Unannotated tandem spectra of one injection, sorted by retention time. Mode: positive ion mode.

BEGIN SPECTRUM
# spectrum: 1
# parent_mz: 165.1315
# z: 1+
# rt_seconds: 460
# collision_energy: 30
m/z | 相対強度
:--- | :---
165.131 | 100.00
103.039 | 13.71
105.110 | 4.28
85.029 | 2.93
END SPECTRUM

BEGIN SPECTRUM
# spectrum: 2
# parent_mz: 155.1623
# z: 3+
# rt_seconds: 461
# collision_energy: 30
m/z | 相対強度
:--- | :---
155.164 | 100.00
66.116 | 13.92
87.044 | 11.13
68.130 | 9.46
69.138 | 9.42
67.119 | 3.08
69.133 | 2.22
END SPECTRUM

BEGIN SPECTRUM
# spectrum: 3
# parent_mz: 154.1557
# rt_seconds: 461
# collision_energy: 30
m/z | 相対強度
:--- | :---
66.116 | 100.00
68.130 | 71.53
67.119 | 50.09
69.133 | 41.45
67.113 | 7.82
END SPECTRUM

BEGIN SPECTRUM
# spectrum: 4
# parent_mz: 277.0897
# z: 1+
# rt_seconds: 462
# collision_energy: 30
m/z | 相対強度
:--- | :---
277.090 | 100.00
213.750 | 0.51
END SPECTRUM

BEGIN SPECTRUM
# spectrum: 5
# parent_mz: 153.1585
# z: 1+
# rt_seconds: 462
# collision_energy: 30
m/z | 相対強度
:--- | :---
153.158 | 100.00
66.116 | 20.50
68.130 | 15.05
END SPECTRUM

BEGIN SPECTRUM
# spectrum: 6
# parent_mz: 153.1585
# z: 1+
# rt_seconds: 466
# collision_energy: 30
m/z | 相対強度
:--- | :---
153.158 | 100.00
66.116 | 19.59
68.130 | 15.23
END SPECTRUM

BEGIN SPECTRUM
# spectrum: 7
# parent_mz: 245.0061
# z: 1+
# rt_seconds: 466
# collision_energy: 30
m/z | 相対強度
:--- | :---
245.006 | 100.00
210.076 | 10.78
86.096 | 10.25
132.066 | 10.15
130.050 | 7.79
227.103 | 6.79
170.029 | 6.44
102.091 | 6.01
END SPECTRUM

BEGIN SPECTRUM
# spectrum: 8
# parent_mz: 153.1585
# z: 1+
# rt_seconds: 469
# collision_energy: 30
m/z | 相対強度
:--- | :---
153.158 | 100.00
135.064 | 1.05
END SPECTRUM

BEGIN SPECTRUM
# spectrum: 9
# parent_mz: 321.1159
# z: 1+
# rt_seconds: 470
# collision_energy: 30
m/z | 相対強度
:--- | :---
321.116 | 100.00
216.144 | 0.53
END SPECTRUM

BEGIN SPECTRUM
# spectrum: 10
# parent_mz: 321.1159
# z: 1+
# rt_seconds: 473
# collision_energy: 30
m/z | 相対強度
:--- | :---
321.116 | 100.00
154.086 | 1.22
END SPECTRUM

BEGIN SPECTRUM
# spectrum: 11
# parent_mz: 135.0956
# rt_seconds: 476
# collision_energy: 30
m/z | 相対強度
:--- | :---
93.074 | 100.00
135.096 | 72.27
END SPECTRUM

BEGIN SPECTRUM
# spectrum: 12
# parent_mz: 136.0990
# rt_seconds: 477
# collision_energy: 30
m/z | 相対強度
:--- | :---
94.077 | 100.00
136.100 | 91.16
93.074 | 66.02
94.071 | 13.35
END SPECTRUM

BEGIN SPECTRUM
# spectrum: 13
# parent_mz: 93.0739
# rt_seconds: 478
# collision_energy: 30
m/z | 相対強度
:--- | :---
93.074 | 100.00
88.118 | 5.24
81.992 | 4.96
62.204 | 4.80
66.269 | 4.70
81.338 | 4.49
END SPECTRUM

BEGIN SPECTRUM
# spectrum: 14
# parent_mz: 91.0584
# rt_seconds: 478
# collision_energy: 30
m/z | 相対強度
:--- | :---
91.059 | 100.00
73.048 | 24.55
END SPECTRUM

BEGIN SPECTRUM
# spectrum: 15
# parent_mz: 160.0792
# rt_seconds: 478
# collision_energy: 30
m/z | 相対強度
:--- | :---
96.081 | 100.00
160.079 | 75.68
69.070 | 32.25
67.054 | 27.78
65.006 | 21.46
95.049 | 20.89
115.058 | 17.81
61.011 | 13.26
79.054 | 12.87
142.996 | 7.33
70.065 | 6.99
105.045 | 5.29
55.055 | 4.78
144.066 | 4.52
END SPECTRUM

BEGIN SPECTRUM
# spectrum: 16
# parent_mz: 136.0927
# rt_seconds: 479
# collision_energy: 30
m/z | 相対強度
:--- | :---
94.077 | 100.00
93.074 | 64.84
94.071 | 13.18
END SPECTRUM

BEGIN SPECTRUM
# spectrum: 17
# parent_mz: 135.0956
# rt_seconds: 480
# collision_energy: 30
m/z | 相対強度
:--- | :---
93.074 | 100.00
135.096 | 68.90
END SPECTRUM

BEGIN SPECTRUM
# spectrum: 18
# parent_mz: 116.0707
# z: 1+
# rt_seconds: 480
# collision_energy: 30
m/z | 相対強度
:--- | :---
70.065 | 100.00
116.071 | 25.29
END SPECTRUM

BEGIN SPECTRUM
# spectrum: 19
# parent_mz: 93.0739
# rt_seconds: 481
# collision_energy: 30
m/z | 相対強度
:--- | :---
93.074 | 100.00
73.051 | 10.71
84.940 | 10.46
76.068 | 9.84
65.070 | 9.28
82.952 | 8.48
86.898 | 8.41
58.903 | 8.09
64.052 | 8.03
END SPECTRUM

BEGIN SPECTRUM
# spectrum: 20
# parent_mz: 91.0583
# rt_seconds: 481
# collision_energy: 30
m/z | 相対強度
:--- | :---
91.058 | 100.00
68.353 | 14.65
63.767 | 11.78
69.546 | 11.25
55.576 | 10.77
74.457 | 10.62
67.514 | 10.14
END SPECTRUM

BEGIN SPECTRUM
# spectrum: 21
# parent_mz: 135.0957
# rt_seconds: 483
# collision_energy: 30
m/z | 相対強度
:--- | :---
93.074 | 100.00
135.096 | 65.33
END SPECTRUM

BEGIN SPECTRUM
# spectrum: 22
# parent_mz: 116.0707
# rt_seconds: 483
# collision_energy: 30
m/z | 相対強度
:--- | :---
70.065 | 100.00
116.071 | 24.02
END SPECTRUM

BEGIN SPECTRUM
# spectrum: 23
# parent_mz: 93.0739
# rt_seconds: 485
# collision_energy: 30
m/z | 相対強度
:--- | :---
93.074 | 100.00
84.703 | 21.31
87.513 | 19.80
88.558 | 18.14
88.410 | 17.68
66.458 | 17.53
54.261 | 17.50
89.259 | 17.35
END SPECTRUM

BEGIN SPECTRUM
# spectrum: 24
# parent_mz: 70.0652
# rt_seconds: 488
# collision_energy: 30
m/z | 相対強度
:--- | :---
70.065 | 100.00
68.050 | 1.63
END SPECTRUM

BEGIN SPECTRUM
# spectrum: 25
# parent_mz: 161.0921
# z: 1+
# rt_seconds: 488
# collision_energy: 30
m/z | 相対強度
:--- | :---
144.066 | 100.00
56.050 | 76.03
115.087 | 43.24
161.093 | 26.22
84.044 | 20.06
101.071 | 18.05
102.055 | 13.89
143.082 | 10.36
130.050 | 10.02
98.060 | 7.45
97.084 | 6.65
86.060 | 4.95
END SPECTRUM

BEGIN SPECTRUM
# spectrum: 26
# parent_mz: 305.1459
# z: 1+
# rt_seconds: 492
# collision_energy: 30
m/z | 相対強度
:--- | :---
305.146 | 100.00
200.092 | 22.77
201.087 | 18.13
87.055 | 15.54
184.061 | 9.17
130.098 | 8.67
70.065 | 7.43
60.056 | 7.36
246.098 | 7.18
156.066 | 4.53
288.119 | 3.29
86.060 | 2.57
155.082 | 2.24
112.076 | 2.24
END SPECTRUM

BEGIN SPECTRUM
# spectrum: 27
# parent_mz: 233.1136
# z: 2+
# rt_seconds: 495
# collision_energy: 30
m/z | 相対強度
:--- | :---
72.081 | 100.00
104.071 | 13.45
233.112 | 11.86
155.586 | 8.91
110.071 | 7.10
251.091 | 6.90
156.077 | 6.65
216.086 | 6.47
55.055 | 4.12
END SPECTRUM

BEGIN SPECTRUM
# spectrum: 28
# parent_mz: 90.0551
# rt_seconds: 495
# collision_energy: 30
m/z | 相対強度
:--- | :---
90.055 | 100.00
72.081 | 98.05
END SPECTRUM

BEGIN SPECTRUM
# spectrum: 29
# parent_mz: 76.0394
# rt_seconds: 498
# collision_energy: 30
m/z | 相対強度
:--- | :---
76.039 | 100.00
51.064 | 5.25
END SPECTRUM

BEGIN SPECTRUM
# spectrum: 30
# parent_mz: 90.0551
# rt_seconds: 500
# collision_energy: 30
m/z | 相対強度
:--- | :---
72.081 | 100.00
90.055 | 46.46
END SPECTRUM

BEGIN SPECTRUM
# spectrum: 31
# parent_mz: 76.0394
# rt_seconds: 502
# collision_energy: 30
m/z | 相対強度
:--- | :---
76.039 | 100.00
END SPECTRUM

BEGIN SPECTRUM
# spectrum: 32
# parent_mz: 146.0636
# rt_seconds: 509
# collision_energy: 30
m/z | 相対強度
:--- | :---
146.064 | 100.00
61.011 | 69.43
55.055 | 68.70
82.065 | 60.21
101.042 | 58.40
87.027 | 55.13
98.060 | 48.14
73.084 | 36.21
72.081 | 36.13
75.026 | 25.12
65.006 | 13.18
81.033 | 9.59
84.044 | 8.86
74.071 | 8.33
END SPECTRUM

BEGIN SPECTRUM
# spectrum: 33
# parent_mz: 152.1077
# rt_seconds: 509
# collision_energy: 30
m/z | 相対強度
:--- | :---
135.081 | 100.00
88.070 | 38.06
89.076 | 36.30
134.075 | 16.38
152.108 | 11.57
87.063 | 11.28
106.102 | 9.06
END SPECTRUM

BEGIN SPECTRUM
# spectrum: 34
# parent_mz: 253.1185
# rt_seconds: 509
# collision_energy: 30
m/z | 相対強度
:--- | :---
72.081 | 100.00
253.120 | 54.93
94.042 | 49.54
83.948 | 45.02
186.238 | 44.85
62.903 | 38.13
END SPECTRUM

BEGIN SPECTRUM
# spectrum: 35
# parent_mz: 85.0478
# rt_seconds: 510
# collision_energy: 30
m/z | 相対強度
:--- | :---
85.048 | 100.00
57.053 | 38.06
56.050 | 12.88
54.006 | 1.82
END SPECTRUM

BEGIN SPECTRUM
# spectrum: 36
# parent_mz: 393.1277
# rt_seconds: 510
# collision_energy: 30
m/z | 相対強度
:--- | :---
147.077 | 100.00
130.050 | 70.07
84.045 | 16.55
101.071 | 4.25
END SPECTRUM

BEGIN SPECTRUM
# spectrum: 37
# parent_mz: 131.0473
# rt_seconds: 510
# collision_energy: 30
m/z | 相対強度
:--- | :---
85.048 | 100.00
84.045 | 28.49
86.032 | 5.55
END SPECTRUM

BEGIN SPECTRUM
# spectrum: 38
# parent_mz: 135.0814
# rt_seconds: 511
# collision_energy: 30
m/z | 相対強度
:--- | :---
89.076 | 100.00
135.081 | 44.29
88.070 | 22.28
90.060 | 6.53
107.087 | 4.39
END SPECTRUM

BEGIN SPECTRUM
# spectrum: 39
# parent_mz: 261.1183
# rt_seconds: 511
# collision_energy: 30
m/z | 相対強度
:--- | :---
105.111 | 100.00
261.118 | 70.26
104.107 | 67.24
107.115 | 19.35
106.112 | 12.71
127.004 | 9.67
87.100 | 6.40
187.081 | 6.23
86.097 | 4.79
125.000 | 4.79
185.077 | 4.60
186.077 | 4.21
END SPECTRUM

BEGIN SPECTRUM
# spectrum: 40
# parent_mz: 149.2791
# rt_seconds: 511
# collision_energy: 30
m/z | 相対強度
:--- | :---
132.055 | 100.00
84.045 | 66.70
86.048 | 19.93
85.048 | 9.94
END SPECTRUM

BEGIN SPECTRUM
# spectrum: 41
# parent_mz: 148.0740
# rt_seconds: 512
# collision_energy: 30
m/z | 相対強度
:--- | :---
131.054 | 100.00
85.048 | 83.69
84.044 | 33.64
130.051 | 5.27
102.074 | 4.61
END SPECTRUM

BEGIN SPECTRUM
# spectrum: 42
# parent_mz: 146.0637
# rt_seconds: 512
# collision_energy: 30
m/z | 相対強度
:--- | :---
146.064 | 100.00
55.055 | 73.63
82.065 | 67.19
61.011 | 62.94
101.042 | 56.54
98.060 | 56.15
87.027 | 55.52
130.050 | 25.39
65.006 | 16.21
84.044 | 13.67
129.037 | 12.43
75.026 | 12.10
81.033 | 11.18
53.039 | 7.87
END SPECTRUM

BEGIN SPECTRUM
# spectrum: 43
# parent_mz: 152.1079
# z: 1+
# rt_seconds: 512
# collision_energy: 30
m/z | 相対強度
:--- | :---
135.081 | 100.00
88.070 | 37.35
89.076 | 34.33
134.075 | 15.55
152.108 | 12.01
87.063 | 11.32
106.102 | 8.80
END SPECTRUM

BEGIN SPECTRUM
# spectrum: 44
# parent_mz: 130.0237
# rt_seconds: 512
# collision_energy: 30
m/z | 相対強度
:--- | :---
84.045 | 100.00
85.028 | 5.15
END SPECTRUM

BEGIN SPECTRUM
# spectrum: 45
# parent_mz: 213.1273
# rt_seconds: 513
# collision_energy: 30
m/z | 相対強度
:--- | :---
196.061 | 100.00
168.066 | 85.21
141.001 | 60.79
84.045 | 50.20
END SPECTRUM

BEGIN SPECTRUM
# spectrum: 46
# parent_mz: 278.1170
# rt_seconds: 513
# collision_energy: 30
m/z | 相対強度
:--- | :---
278.117 | 100.00
214.119 | 98.93
147.047 | 51.22
197.092 | 36.30
87.055 | 35.33
99.092 | 26.64
260.107 | 25.05
186.087 | 24.13
216.069 | 23.03
261.091 | 18.82
97.076 | 17.55
163.090 | 16.63
195.077 | 15.98
196.108 | 13.27
END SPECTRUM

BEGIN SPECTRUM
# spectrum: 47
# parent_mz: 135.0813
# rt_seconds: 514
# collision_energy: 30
m/z | 相対強度
:--- | :---
89.076 | 100.00
135.081 | 48.00
88.070 | 20.54
90.060 | 5.59
107.086 | 4.57
END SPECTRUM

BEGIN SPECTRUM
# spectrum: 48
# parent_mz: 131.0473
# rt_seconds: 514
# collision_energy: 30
m/z | 相対強度
:--- | :---
85.048 | 100.00
84.045 | 27.22
86.032 | 5.71
END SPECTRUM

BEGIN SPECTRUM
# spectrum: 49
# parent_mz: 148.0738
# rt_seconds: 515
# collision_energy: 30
m/z | 相対強度
:--- | :---
131.054 | 100.00
85.048 | 84.62
84.045 | 25.56
130.050 | 4.22
END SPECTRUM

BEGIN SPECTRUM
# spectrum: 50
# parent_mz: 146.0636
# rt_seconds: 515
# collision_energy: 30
m/z | 相対強度
:--- | :---
146.064 | 100.00
55.055 | 85.74
101.042 | 71.39
61.011 | 70.07
82.065 | 65.14
98.060 | 52.29
87.026 | 51.76
65.006 | 20.12
129.036 | 16.89
81.034 | 15.10
50.018 | 9.53
END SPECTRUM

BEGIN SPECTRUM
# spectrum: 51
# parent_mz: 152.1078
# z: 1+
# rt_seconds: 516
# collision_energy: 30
m/z | 相対強度
:--- | :---
135.081 | 100.00
88.070 | 36.62
89.076 | 35.60
134.075 | 15.82
87.063 | 11.83
152.108 | 11.57
106.102 | 8.65
END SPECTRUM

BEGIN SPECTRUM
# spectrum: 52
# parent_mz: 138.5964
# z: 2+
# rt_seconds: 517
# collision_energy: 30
m/z | 相対強度
:--- | :---
84.068 | 100.00
106.597 | 91.99
106.081 | 83.25
114.103 | 79.64
87.026 | 42.19
72.081 | 38.99
157.109 | 34.13
92.581 | 34.08
61.011 | 30.42
55.055 | 30.08
98.060 | 20.41
131.129 | 18.63
153.139 | 17.92
105.589 | 16.93
END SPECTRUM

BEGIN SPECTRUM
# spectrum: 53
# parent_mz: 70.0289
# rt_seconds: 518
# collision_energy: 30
m/z | 相対強度
:--- | :---
70.029 | 100.00
53.003 | 1.50
END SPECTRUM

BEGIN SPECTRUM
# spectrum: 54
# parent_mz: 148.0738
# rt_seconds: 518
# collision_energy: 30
m/z | 相対強度
:--- | :---
84.045 | 100.00
131.054 | 75.34
85.048 | 73.49
102.055 | 28.74
130.050 | 25.78
END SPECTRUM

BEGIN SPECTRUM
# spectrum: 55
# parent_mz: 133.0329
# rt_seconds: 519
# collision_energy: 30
m/z | 相対強度
:--- | :---
74.024 | 100.00
87.055 | 53.61
116.034 | 14.37
88.039 | 13.46
END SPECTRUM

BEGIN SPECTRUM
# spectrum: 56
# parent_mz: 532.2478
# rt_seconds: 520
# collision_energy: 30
m/z | 相対強度
:--- | :---
225.076 | 100.00
179.049 | 95.65
308.091 | 79.49
183.065 | 58.94
290.176 | 50.39
246.187 | 47.88
470.239 | 46.61
426.249 | 45.85
76.022 | 41.43
308.187 | 40.72
162.022 | 15.62
233.059 | 14.16
239.977 | 6.63
510.521 | 6.63
END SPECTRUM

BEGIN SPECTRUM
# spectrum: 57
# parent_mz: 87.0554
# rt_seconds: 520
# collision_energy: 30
m/z | 相対強度
:--- | :---
70.029 | 100.00
87.055 | 29.37
END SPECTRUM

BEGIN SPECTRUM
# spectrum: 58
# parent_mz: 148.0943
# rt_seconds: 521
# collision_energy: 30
m/z | 相対強度
:--- | :---
84.045 | 100.00
102.055 | 31.49
130.050 | 31.27
END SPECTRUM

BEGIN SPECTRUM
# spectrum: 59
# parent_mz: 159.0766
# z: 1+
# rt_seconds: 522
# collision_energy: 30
m/z | 相対強度
:--- | :---
70.065 | 100.00
113.071 | 89.26
159.077 | 34.42
114.055 | 18.75
115.087 | 9.66
116.071 | 4.38
END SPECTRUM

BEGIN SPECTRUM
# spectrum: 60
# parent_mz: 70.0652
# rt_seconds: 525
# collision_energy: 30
m/z | 相対強度
:--- | :---
70.065 | 100.00
68.050 | 1.70
END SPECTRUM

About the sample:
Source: Arabidopsis thaliana
Acquired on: Thermo Q Exactive HF hybrid Orbitrap
Sample: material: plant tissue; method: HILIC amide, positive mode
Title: Arabidopsis Nit1 knockout metabolomics
Repository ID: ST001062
